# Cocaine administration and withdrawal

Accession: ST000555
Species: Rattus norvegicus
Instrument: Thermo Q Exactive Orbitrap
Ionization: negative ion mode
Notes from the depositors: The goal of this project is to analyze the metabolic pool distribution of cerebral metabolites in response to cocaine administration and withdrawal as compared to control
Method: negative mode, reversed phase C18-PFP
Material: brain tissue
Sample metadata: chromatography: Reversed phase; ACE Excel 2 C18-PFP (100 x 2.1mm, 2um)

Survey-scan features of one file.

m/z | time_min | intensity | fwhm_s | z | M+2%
730.8 | 2.18 | 1.7e4 | 4 | - | -
686.4 | 2.18 | 1.6e4 | 2 | 1 | 24
624.4 | 2.18 | 1.4e4 | 3 | - | -
588.3 | 2.18 | 1.2e4 | 1 | 1 | -
474.3 | 2.18 | 1.2e4 | 2 | - | -
335.3 | 2.18 | 9.8e3 | 2 | - | -
438.2 | 2.18 | 8.5e3 | 5 | - | -
604.9 | 2.18 | 7.8e3 | 2 | - | -
807.2 | 2.18 | 7.3e3 | 3 | - | -
580.1 | 2.18 | 6.7e3 | 3 | - | -
330.2 | 2.18 | 6.2e3 | 2 | - | -
827.5 | 2.18 | 4.3e4 | 2 | 1 | -
415.4 | 2.18 | 3.4e4 | 2 | - | -
647.5 | 2.18 | 3.2e4 | 2 | - | -
731.4 | 2.18 | 3.2e4 | 3 | 1 | -
854.3 | 2.18 | 2.0e4 | 2 | 1 | -
473.2 | 2.18 | 2.0e4 | 4 | - | -
275.2 | 2.18 | 1.8e4 | 2 | - | -
705.5 | 2.18 | 1.7e4 | 2 | - | -
559.2 | 2.18 | 1.3e4 | 2 | - | -
879.5 | 2.18 | 1.3e4 | 2 | - | -
597.2 | 2.18 | 1.1e4 | 3 | - | -
455.1 | 2.18 | 1.0e4 | 2 | - | -
625.2 | 2.18 | 9.7e3 | 1 | - | -
719.6 | 2.18 | 9.3e3 | 5 | - | -
761.1 | 2.18 | 8.7e3 | 2 | 1 | -
666.9 | 2.18 | 8.6e3 | 4 | - | -
792.9 | 2.18 | 8.1e3 | 3 | - | -
848.2 | 2.18 | 8.0e3 | 2 | - | -
629.3 | 2.18 | 7.8e3 | 3 | - | -
353.2 | 2.18 | 7.3e3 | 4 | - | -
680.4 | 2.18 | 6.9e3 | 4 | - | -
314.2 | 2.18 | 6.7e3 | 3 | - | -
226.1 | 2.18 | 6.7e3 | 2 | - | -
472.2 | 2.18 | 6.3e3 | 2 | - | -
434.2 | 2.19 | 4.9e4 | 2 | 1 | -
559.8 | 2.19 | 4.2e4 | 2 | 1 | -
643.3 | 2.19 | 2.7e4 | 1 | - | -
644.4 | 2.19 | 2.1e4 | 2 | 1 | -
869.2 | 2.19 | 1.4e4 | 2 | - | -
850.1 | 2.19 | 1.2e4 | 3 | - | -
383.9 | 2.19 | 1.1e4 | 2 | 1 | -
231.1 | 2.19 | 9.9e3 | 3 | - | -
664.6 | 2.19 | 9.8e3 | 3 | - | -
524.2 | 2.19 | 9.0e3 | 4 | - | -
662.4 | 2.19 | 7.2e3 | 2 | - | -
665.5 | 2.19 | 7.0e3 | 3 | - | -
620.2 | 2.19 | 6.8e3 | 3 | - | -
572.2 | 2.19 | 6.6e3 | 3 | - | -
780.2 | 2.19 | 6.5e3 | 2 | - | -
951.1 | 2.19 | 6.2e3 | 5 | - | -
882.0 | 2.19 | 6.0e3 | 4 | - | -
638.3 | 2.19 | 4.1e4 | 2 | 1 | -
340.1 | 2.19 | 3.2e4 | 2 | 1 | 15
706.0 | 2.19 | 2.2e4 | 2 | 1 | -
838.5 | 2.19 | 1.9e4 | 3 | - | -
640.3 | 2.19 | 1.8e4 | 2 | - | -
543.6 | 2.19 | 1.6e4 | 3 | - | -
410.2 | 2.19 | 1.5e4 | 2 | - | -
651.3 | 2.19 | 1.4e4 | 3 | 1 | -
637.2 | 2.19 | 1.3e4 | 3 | - | -
339.4 | 2.19 | 1.2e4 | 2 | - | -
616.0 | 2.19 | 1.2e4 | 3 | - | -
481.2 | 2.19 | 1.2e4 | 2 | - | -
302.2 | 2.19 | 1.1e4 | 2 | - | -
630.3 | 2.19 | 1.1e4 | 2 | - | -
349.2 | 2.19 | 8.4e3 | 3 | - | -
642.1 | 2.19 | 8.3e3 | 4 | - | -
324.3 | 2.19 | 8.0e3 | 3 | - | -
250.0 | 2.19 | 7.5e3 | 2 | - | -
863.4 | 2.19 | 7.2e3 | 3 | - | -
769.4 | 2.19 | 7.0e3 | 2 | - | -
773.3 | 2.19 | 6.9e3 | 4 | - | -
281.2 | 2.19 | 6.7e3 | 3 | - | -
116.1 | 2.19 | 6.7e3 | 2 | - | -
467.3 | 2.19 | 6.5e3 | 4 | - | -
350.2 | 2.20 | 3.9e4 | 2 | 1 | 13
178.2 | 2.20 | 3.1e4 | 2 | 1 | -
301.2 | 2.20 | 1.8e4 | 2 | - | -
562.2 | 2.20 | 1.6e4 | 2 | - | -
505.1 | 2.20 | 1.5e4 | 3 | 1 | 27
861.3 | 2.20 | 1.3e4 | 3 | - | -
445.4 | 2.20 | 1.2e4 | 2 | - | -
563.1 | 2.20 | 1.1e4 | 2 | - | -
843.8 | 2.20 | 9.8e3 | 4 | - | -
673.0 | 2.20 | 9.7e3 | 4 | - | -
162.1 | 2.20 | 8.9e3 | 2 | - | -
370.3 | 2.20 | 8.6e3 | 2 | - | -
631.9 | 2.20 | 8.2e3 | 4 | - | -
653.1 | 2.20 | 7.9e3 | 3 | - | -
899.0 | 2.20 | 7.1e3 | 3 | - | -
867.6 | 2.20 | 6.2e3 | 4 | - | -
671.0 | 2.20 | 6.2e3 | 6 | - | -
873.5 | 2.20 | 6.1e3 | 3 | - | -
898.3 | 2.20 | 6.1e3 | 6 | - | -
839.2 | 2.21 | 4.2e4 | 2 | 1 | 22
724.1 | 2.21 | 2.7e4 | 2 | 1 | 18
610.5 | 2.21 | 2.3e4 | 2 | 1 | -
926.4 | 2.21 | 2.1e4 | 2 | 1 | -
249.0 | 2.21 | 1.1e4 | 2 | - | -
675.2 | 2.21 | 9.9e3 | 4 | - | -
465.1 | 2.21 | 9.2e3 | 2 | - | -
655.2 | 2.21 | 8.8e3 | 3 | - | -
868.4 | 2.21 | 8.1e3 | 3 | - | -
876.1 | 2.21 | 7.9e3 | 2 | - | -
601.1 | 2.21 | 7.4e3 | 4 | - | -
836.1 | 2.21 | 7.4e3 | 2 | - | -
502.2 | 2.21 | 7.2e3 | 6 | - | -
482.2 | 2.21 | 6.7e3 | 2 | - | -
754.3 | 2.21 | 6.5e3 | 3 | - | -
241.2 | 2.22 | 4.2e4 | 2 | 1 | -
265.1 | 2.22 | 4.0e4 | 2 | 1 | -
260.1 | 2.22 | 2.5e4 | 2 | 1 | -
420.2 | 2.22 | 2.5e4 | 2 | 1 | 23
864.3 | 2.22 | 8.4e3 | 1 | - | -
878.1 | 2.22 | 8.0e3 | 2 | - | -
328.2 | 2.22 | 7.7e3 | 4 | - | -
866.5 | 2.22 | 6.9e3 | 4 | - | -
743.2 | 2.22 | 6.9e3 | 3 | - | -
897.0 | 2.22 | 6.7e3 | 3 | - | -
288.1 | 2.22 | 1.5e4 | 2 | - | -
297.1 | 2.23 | 2.0e4 | 2 | - | -
617.1 | 2.23 | 8.2e3 | 2 | - | -
719.2 | 2.25 | 2.5e4 | 3 | 1 | -
735.2 | 2.25 | 1.5e4 | 2 | 1 | -
416.2 | 2.25 | 1.3e4 | 2 | - | -
194.2 | 2.25 | 1.3e4 | 2 | - | -
737.2 | 2.25 | 8.1e3 | 2 | - | -
759.1 | 2.25 | 7.3e3 | 3 | - | -
392.1 | 2.25 | 6.6e3 | 2 | - | -
727.9 | 2.25 | 1.5e4 | 5 | - | -
712.3 | 2.25 | 1.5e4 | 3 | - | -
770.9 | 2.25 | 1.3e4 | 2 | 1 | -
461.1 | 2.25 | 1.3e4 | 3 | 1 | -
378.2 | 2.25 | 1.2e4 | 2 | - | -
458.1 | 2.25 | 1.1e4 | 2 | - | -
757.4 | 2.25 | 1.0e4 | 2 | 1 | -
368.1 | 2.25 | 8.5e3 | 3 | - | -
396.2 | 2.25 | 7.8e3 | 3 | - | -
773.0 | 2.25 | 7.1e3 | 2 | - | -
584.2 | 2.25 | 6.3e3 | 2 | - | -
414.1 | 2.26 | 3.7e4 | 2 | 1 | -
373.1 | 2.26 | 3.1e4 | 2 | - | -
729.8 | 2.26 | 1.6e4 | 2 | - | -
460.2 | 2.26 | 9.2e3 | 3 | - | -
525.3 | 2.26 | 6.6e3 | 3 | - | -
358.1 | 2.27 | 2.8e4 | 3 | - | -
367.2 | 2.27 | 1.5e4 | 2 | - | -
550.2 | 2.27 | 1.4e4 | 2 | - | -
607.3 | 2.27 | 1.1e4 | 3 | - | -
605.9 | 2.27 | 9.9e3 | 3 | - | -
380.2 | 2.27 | 8.7e3 | 2 | 1 | -
717.2 | 2.27 | 7.5e3 | 4 | - | -
455.2 | 2.28 | 1.6e4 | 2 | 1 | -
411.1 | 2.28 | 1.2e4 | 2 | - | -
701.3 | 2.28 | 1.1e4 | 4 | 1 | -
271.2 | 2.28 | 8.0e3 | 1 | - | -
285.0 | 2.28 | 6.4e3 | 2 | - | -
282.1 | 2.29 | 2.4e4 | 2 | - | -
426.0 | 2.29 | 9.5e3 | 1 | - | -
521.3 | 2.29 | 9.0e3 | 2 | 1 | 19
702.7 | 2.29 | 6.1e3 | 3 | - | -
784.1 | 2.29 | 3.2e4 | 2 | 1 | 10
192.1 | 2.29 | 8.2e3 | 3 | - | -
423.2 | 2.30 | 2.9e4 | 2 | 1 | 22
516.2 | 2.30 | 2.1e4 | 2 | 1 | -
354.1 | 2.30 | 1.2e4 | 2 | 1 | -
135.0 | 2.30 | 6.5e3 | 36 | - | -
932.0 | 2.31 | 1.5e4 | 2 | 1 | -
384.3 | 2.31 | 1.5e4 | 2 | 1 | -
450.3 | 2.31 | 1.4e4 | 4 | - | -
862.7 | 2.31 | 1.4e4 | 3 | - | -
332.1 | 2.31 | 7.5e3 | 2 | - | -
553.1 | 2.31 | 6.7e3 | 2 | - | -
397.2 | 2.32 | 1.9e4 | 2 | 1 | 27
831.0 | 2.32 | 1.7e4 | 3 | - | -
818.5 | 2.32 | 8.7e3 | 1 | 1 | -
269.1 | 2.32 | 7.0e3 | 2 | - | -
396.3 | 2.32 | 6.9e3 | 2 | - | -
842.5 | 2.32 | 6.6e3 | 3 | - | -
277.9 | 2.32 | 6.4e3 | 2 | - | -
831.6 | 2.32 | 1.3e4 | 3 | - | -
494.0 | 2.32 | 6.6e3 | 3 | - | -
842.0 | 2.32 | 6.3e3 | 4 | - | -
299.0 | 2.33 | 1.2e4 | 2 | - | -
417.3 | 2.33 | 7.2e3 | 2 | - | -
287.1 | 2.33 | 6.9e3 | 2 | - | -
506.2 | 2.33 | 6.6e3 | 3 | - | -
328.2 | 2.33 | 6.1e3 | 2 | - | -
258.1 | 2.35 | 2.4e4 | 2 | 1 | -
233.1 | 2.35 | 2.2e4 | 2 | - | -
358.1 | 2.35 | 1.2e4 | 2 | - | -
253.1 | 2.35 | 9.9e3 | 2 | - | -
616.8 | 2.35 | 8.4e3 | 2 | - | -
977.1 | 2.35 | 7.3e3 | 4 | - | -
265.2 | 2.36 | 8.2e3 | 2 | - | -
418.3 | 2.36 | 6.1e3 | 2 | - | -
477.3 | 2.36 | 1.9e4 | 2 | 1 | -
971.7 | 2.36 | 7.5e3 | 4 | - | -
373.1 | 2.37 | 2.8e4 | 3 | 1 | -
395.2 | 2.37 | 7.5e3 | 2 | - | -
963.4 | 2.37 | 6.5e3 | 6 | 1 | -
221.1 | 2.37 | 6.4e3 | 2 | - | -
122.0 | 2.38 | 4.3e4 | 2 | - | -
468.2 | 2.38 | 9.9e3 | 3 | - | -
248.0 | 2.39 | 2.6e4 | 2 | - | -
272.2 | 2.39 | 9.0e3 | 2 | 1 | -
204.1 | 2.39 | 7.3e3 | 2 | - | -
330.2 | 2.39 | 6.7e3 | 2 | 1 | -
326.2 | 2.39 | 9.2e3 | 4 | - | -
310.2 | 2.39 | 8.3e3 | 2 | - | -
648.2 | 2.40 | 1.3e4 | 2 | 1 | -
325.1 | 2.40 | 1.1e4 | 2 | - | -
178.1 | 2.40 | 8.6e3 | 2 | - | -
383.3 | 2.40 | 8.5e3 | 2 | - | -
222.0 | 2.40 | 6.8e3 | 3 | - | -
267.1 | 2.40 | 6.2e3 | 3 | - | -
444.1 | 2.41 | 1.9e4 | 2 | - | -
445.2 | 2.41 | 1.3e4 | 2 | - | -
458.1 | 2.41 | 1.3e4 | 2 | - | -
376.2 | 2.41 | 9.7e3 | 3 | 1 | -
668.6 | 2.41 | 7.9e3 | 3 | - | -
731.2 | 2.41 | 7.5e3 | 3 | 1 | -
812.5 | 2.41 | 7.5e3 | 3 | - | -
795.1 | 2.41 | 7.1e3 | 4 | - | -
249.1 | 2.41 | 7.0e3 | 3 | - | -
394.2 | 2.41 | 6.8e3 | 3 | - | -
794.1 | 2.41 | 6.4e3 | 3 | - | -
459.2 | 2.41 | 6.3e3 | 2 | - | -
269.1 | 2.42 | 3.8e4 | 2 | 1 | -
852.2 | 2.42 | 1.8e4 | 2 | 1 | -
368.2 | 2.42 | 1.6e4 | 2 | 1 | -
850.9 | 2.42 | 1.3e4 | 2 | - | -
624.1 | 2.42 | 1.2e4 | 2 | 1 | -
669.1 | 2.42 | 7.4e3 | 3 | - | -
260.1 | 2.43 | 3.4e4 | 2 | - | -
370.2 | 2.43 | 1.5e4 | 2 | 1 | -
463.2 | 2.43 | 9.9e3 | 6 | 1 | -
322.1 | 2.44 | 3.5e4 | 2 | 1 | -
373.1 | 2.44 | 1.5e4 | 2 | - | -
792.7 | 2.45 | 3.1e4 | 4 | - | -
288.1 | 2.45 | 1.5e4 | 2 | 1 | -
797.2 | 2.45 | 7.0e3 | 2 | 1 | -
314.1 | 2.45 | 6.6e3 | 3 | - | -
224.0 | 2.46 | 2.3e4 | 2 | - | -
506.1 | 2.46 | 1.9e4 | 2 | 1 | 20
192.1 | 2.46 | 1.0e4 | 2 | - | -
165.0 | 2.46 | 7.5e3 | 3 | - | -
253.2 | 2.46 | 6.3e3 | 3 | - | -
774.3 | 2.46 | 6.1e3 | 3 | - | -
869.2 | 2.47 | 1.0e4 | 2 | - | -
691.2 | 2.47 | 1.0e4 | 5 | - | -
261.1 | 2.47 | 1.0e4 | 3 | - | -
275.2 | 2.47 | 2.2e4 | 2 | 1 | -
457.1 | 2.47 | 9.7e3 | 2 | - | -
468.1 | 2.47 | 8.2e3 | 3 | - | -
921.0 | 2.47 | 6.4e3 | 6 | 1 | -
446.2 | 2.48 | 2.9e4 | 3 | 1 | 13
576.2 | 2.48 | 9.9e3 | 2 | 1 | -
227.1 | 2.49 | 1.4e4 | 2 | - | -
297.1 | 2.49 | 1.0e4 | 2 | - | -
417.3 | 2.49 | 9.6e3 | 2 | - | -
657.4 | 2.49 | 9.1e3 | 2 | - | -
273.1 | 2.50 | 1.1e4 | 2 | - | -
658.2 | 2.50 | 8.0e3 | 4 | 1 | 25
690.1 | 2.50 | 2.8e4 | 2 | - | -
912.7 | 2.51 | 3.2e4 | 4 | 1 | 17
848.8 | 2.51 | 1.4e4 | 2 | 1 | -
870.8 | 2.51 | 1.3e4 | 2 | 1 | -
884.6 | 2.51 | 1.1e4 | 3 | 1 | -
849.8 | 2.51 | 6.6e3 | 4 | - | -
363.1 | 2.52 | 3.3e4 | 2 | 1 | -
351.1 | 2.52 | 2.3e4 | 2 | - | -
402.1 | 2.52 | 2.0e4 | 3 | 1 | 28
352.2 | 2.52 | 9.1e3 | 2 | - | -
426.2 | 2.52 | 6.3e3 | 2 | - | -
245.1 | 2.53 | 1.3e4 | 2 | - | -
264.1 | 2.53 | 8.0e3 | 2 | - | -
955.0 | 2.53 | 7.9e3 | 6 | 1 | -
502.3 | 2.53 | 6.6e3 | 2 | - | -
265.1 | 2.54 | 1.4e4 | 2 | 1 | -
862.7 | 2.54 | 9.9e3 | 2 | 1 | -
975.2 | 2.54 | 8.3e3 | 2 | 1 | -
221.1 | 2.55 | 2.5e4 | 2 | 1 | -
126.1 | 2.55 | 1.6e4 | 2 | - | -
661.6 | 2.55 | 1.0e4 | 3 | 1 | -
279.1 | 2.56 | 4.3e4 | 3 | - | -
255.3 | 2.56 | 2.9e4 | 2 | 1 | -
281.3 | 2.56 | 2.7e4 | 2 | 1 | -
543.2 | 2.56 | 1.3e4 | 3 | 1 | -
283.3 | 2.56 | 9.6e3 | 2 | - | -
144.0 | 2.57 | 1.6e4 | 2 | - | -
214.1 | 2.57 | 8.0e3 | 2 | - | -
427.3 | 2.57 | 6.1e3 | 3 | - | -
389.1 | 2.58 | 2.4e4 | 2 | - | -
576.2 | 2.58 | 1.2e4 | 4 | - | -
441.1 | 2.58 | 3.2e4 | 3 | 1 | 10
463.1 | 2.58 | 9.5e3 | 3 | 1 | -
485.2 | 2.58 | 7.0e3 | 3 | - | -
486.2 | 2.59 | 3.8e4 | 2 | 1 | 11
215.2 | 2.59 | 1.2e4 | 2 | - | -
385.2 | 2.59 | 1.1e4 | 2 | - | -
373.2 | 2.60 | 1.1e4 | 2 | - | -
841.3 | 2.60 | 9.5e3 | 3 | - | -
657.4 | 2.60 | 9.2e3 | 3 | - | -
354.2 | 2.60 | 6.9e3 | 2 | - | -
302.2 | 2.60 | 6.6e3 | 2 | - | -
414.2 | 2.61 | 4.9e4 | 3 | - | -
436.2 | 2.61 | 6.7e3 | 4 | - | -
407.1 | 2.61 | 7.3e3 | 4 | - | -
858.2 | 2.62 | 1.1e4 | 2 | 1 | -
271.2 | 2.63 | 1.7e4 | 3 | 1 | -
500.3 | 2.63 | 8.0e3 | 3 | - | -
974.0 | 2.63 | 6.5e3 | 5 | - | -
801.1 | 2.64 | 2.4e4 | 1 | 1 | -
411.1 | 2.64 | 2.4e4 | 2 | 1 | -
751.1 | 2.64 | 1.2e4 | 3 | 1 | -
803.2 | 2.64 | 1.2e4 | 1 | 1 | 24
795.9 | 2.64 | 1.5e4 | 2 | - | -
409.3 | 2.64 | 8.3e3 | 3 | 1 | -
288.2 | 2.64 | 7.9e3 | 2 | - | -
429.0 | 2.64 | 7.9e3 | 3 | - | -
813.9 | 2.64 | 6.5e3 | 3 | 1 | -
736.3 | 2.65 | 7.6e3 | 2 | 1 | -
610.2 | 2.65 | 6.5e3 | 2 | - | -
878.5 | 2.66 | 1.0e4 | 3 | 1 | -
123.0 | 2.66 | 8.2e3 | 2 | - | -
501.2 | 2.66 | 7.5e3 | 2 | - | -
319.1 | 2.67 | 1.1e4 | 3 | 1 | -
576.2 | 2.67 | 9.5e3 | 2 | - | -
907.7 | 2.67 | 8.9e3 | 2 | 1 | -
766.6 | 2.67 | 8.4e3 | 3 | 1 | -
417.3 | 2.67 | 6.5e3 | 2 | - | -
938.0 | 2.67 | 6.3e3 | 3 | - | -
819.5 | 2.68 | 1.4e4 | 3 | 1 | 25
342.3 | 2.68 | 6.6e3 | 2 | - | -
780.1 | 2.68 | 1.2e4 | 2 | 1 | -
387.2 | 2.68 | 8.3e3 | 2 | - | -
337.1 | 2.70 | 1.1e4 | 2 | - | -
870.9 | 2.70 | 6.8e3 | 3 | 1 | -
344.2 | 2.70 | 6.7e3 | 2 | - | -
486.2 | 2.71 | 1.8e4 | 2 | - | -
271.2 | 2.71 | 1.1e4 | 2 | - | -
842.9 | 2.71 | 1.1e4 | 8 | 1 | -
950.8 | 2.71 | 8.3e3 | 4 | - | -
504.1 | 2.71 | 7.3e3 | 5 | - | -
916.4 | 2.71 | 1.7e4 | 2 | - | -
373.1 | 2.71 | 1.2e4 | 2 | 1 | -
842.5 | 2.71 | 9.3e3 | 6 | - | -
444.1 | 2.71 | 6.6e3 | 6 | - | -
435.2 | 2.71 | 6.4e3 | 4 | - | -
939.5 | 2.71 | 6.2e3 | 2 | 1 | -
916.8 | 2.72 | 2.1e4 | 4 | 1 | -
571.3 | 2.72 | 1.6e4 | 2 | 1 | -
861.0 | 2.72 | 1.1e4 | 4 | - | -
471.3 | 2.72 | 8.6e3 | 2 | - | -
895.2 | 2.72 | 6.4e3 | 1 | - | -
522.2 | 2.72 | 6.3e3 | 4 | - | -
468.1 | 2.72 | 6.2e3 | 2 | 1 | -
952.1 | 2.72 | 6.1e3 | 6 | - | -
837.1 | 2.73 | 1.5e4 | 4 | 1 | -
874.0 | 2.73 | 8.8e3 | 7 | - | -
371.4 | 2.73 | 7.3e3 | 2 | - | -
293.1 | 2.73 | 6.1e3 | 2 | - | -
814.9 | 2.74 | 4.6e4 | 3 | 1 | -
828.2 | 2.74 | 4.1e4 | 1 | - | -
355.1 | 2.74 | 3.5e4 | 2 | 1 | -
206.6 | 2.74 | 2.1e4 | 2 | - | -
814.2 | 2.74 | 1.2e4 | 3 | - | -
338.2 | 2.74 | 1.0e4 | 3 | 1 | 25
873.2 | 2.74 | 8.4e3 | 5 | - | -
860.4 | 2.74 | 7.4e3 | 8 | - | -
851.1 | 2.74 | 3.8e4 | 2 | 1 | -
436.1 | 2.74 | 3.1e4 | 4 | 1 | 19
601.9 | 2.75 | 2.2e4 | 2 | - | -
655.4 | 2.75 | 1.4e4 | 2 | 1 | -
335.2 | 2.75 | 1.0e4 | 2 | - | -
511.9 | 2.75 | 8.9e3 | 2 | 1 | -
858.8 | 2.75 | 6.7e3 | 2 | - | -
242.2 | 2.76 | 2.2e4 | 2 | 1 | -
486.2 | 2.76 | 1.5e4 | 2 | 1 | -
780.7 | 2.76 | 1.4e4 | 2 | 1 | -
334.2 | 2.76 | 1.1e4 | 5 | - | -
712.0 | 2.76 | 9.0e3 | 2 | - | -
467.3 | 2.76 | 7.3e3 | 2 | - | -
793.5 | 2.76 | 7.2e3 | 3 | - | -
520.1 | 2.76 | 7.0e3 | 3 | - | -
862.1 | 2.76 | 6.9e3 | 9 | - | -
816.8 | 2.77 | 9.6e3 | 4 | - | -
844.4 | 2.77 | 8.1e3 | 2 | 1 | -
793.0 | 2.77 | 6.3e3 | 3 | - | -
359.2 | 2.78 | 2.2e4 | 2 | 1 | -
230.2 | 2.78 | 1.4e4 | 2 | 1 | -
801.0 | 2.78 | 1.3e4 | 3 | 1 | -
823.2 | 2.78 | 1.2e4 | 2 | 1 | -
229.2 | 2.78 | 1.1e4 | 2 | - | -
363.2 | 2.78 | 9.4e3 | 3 | - | -
849.1 | 2.78 | 9.0e3 | 3 | - | -
863.2 | 2.78 | 7.6e3 | 2 | - | -
945.6 | 2.78 | 7.5e3 | 4 | 1 | -
